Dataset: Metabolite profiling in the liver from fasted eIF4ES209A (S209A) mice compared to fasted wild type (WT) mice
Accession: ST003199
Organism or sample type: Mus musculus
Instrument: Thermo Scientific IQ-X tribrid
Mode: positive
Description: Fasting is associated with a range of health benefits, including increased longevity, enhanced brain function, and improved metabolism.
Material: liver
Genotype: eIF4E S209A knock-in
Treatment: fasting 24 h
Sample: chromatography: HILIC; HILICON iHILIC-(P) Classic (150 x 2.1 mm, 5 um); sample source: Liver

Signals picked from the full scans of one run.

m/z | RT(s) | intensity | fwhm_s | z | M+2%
508.004 | 576 | 2.3e6 | 10 | 1 | 3
529.973 | 576 | 1.1e6 | 10 | 1 | 17
311.102 | 576 | 8.9e5 | 8 | 1 | 5
136.062 | 580 | 2.7e6 | 22 | 1 | -
242.642 | 583 | 4.6e6 | 10 | 2 | -
192.050 | 583 | 6.5e5 | 10 | 1 | -
744.084 | 586 | 3.5e6 | 10 | 1 | 7
654.062 | 591 | 2.2e6 | 9 | 1 | 5
123.055 | 592 | 5.3e6 | 20 | 1 | -
212.095 | 595 | 1.7e7 | 97 | 1 | 4
667.084 | 595 | 8.2e5 | 9 | 1 | -
292.103 | 598 | 6.6e5 | 8 | 1 | -
613.160 | 601 | 2.0e7 | 11 | 1 | 11
307.084 | 601 | 1.2e6 | 9 | 2 | -
171.113 | 604 | 1.7e6 | 151 | - | -
175.144 | 606 | 1.0e6 | 9 | 1 | -
206.152 | 608 | 1.8e6 | 11 | 2 | -
775.213 | 612 | 7.3e5 | 8 | 1 | 11
188.116 | 612 | 6.8e5 | 8 | 2 | -
160.076 | 620 | 2.0e6 | 22 | 1 | -
177.102 | 620 | 6.4e5 | 22 | 1 | -
203.150 | 622 | 1.1e7 | 13 | 1 | -
301.153 | 628 | 7.8e5 | 9 | 1 | -
104.071 | 637 | 1.7e6 | 149 | 1 | -
234.077 | 637 | 7.8e5 | 77 | 1 | 4
137.071 | 641 | 8.1e6 | 13 | 1 | -
151.626 | 642 | 1.7e6 | 11 | 2 | -
189.160 | 650 | 9.5e6 | 11 | 1 | -
298.188 | 655 | 1.4e6 | 19 | 1 | 1
369.251 | 655 | 6.6e5 | 11 | 1 | 2
357.251 | 661 | 1.9e6 | 13 | 1 | 2
179.129 | 661 | 9.3e5 | 13 | 2 | -
191.139 | 664 | 2.3e6 | 13 | 1 | -
133.097 | 666 | 6.2e6 | 14 | 1 | -
116.071 | 666 | 4.1e6 | 14 | 1 | -
115.087 | 666 | 1.6e6 | 16 | 1 | -
255.098 | 671 | 1.4e6 | 14 | 1 | 1
189.135 | 674 | 7.5e5 | 11 | 1 | -
161.129 | 682 | 3.8e6 | 14 | 1 | -
246.181 | 701 | 5.3e7 | 12 | 1 | 1
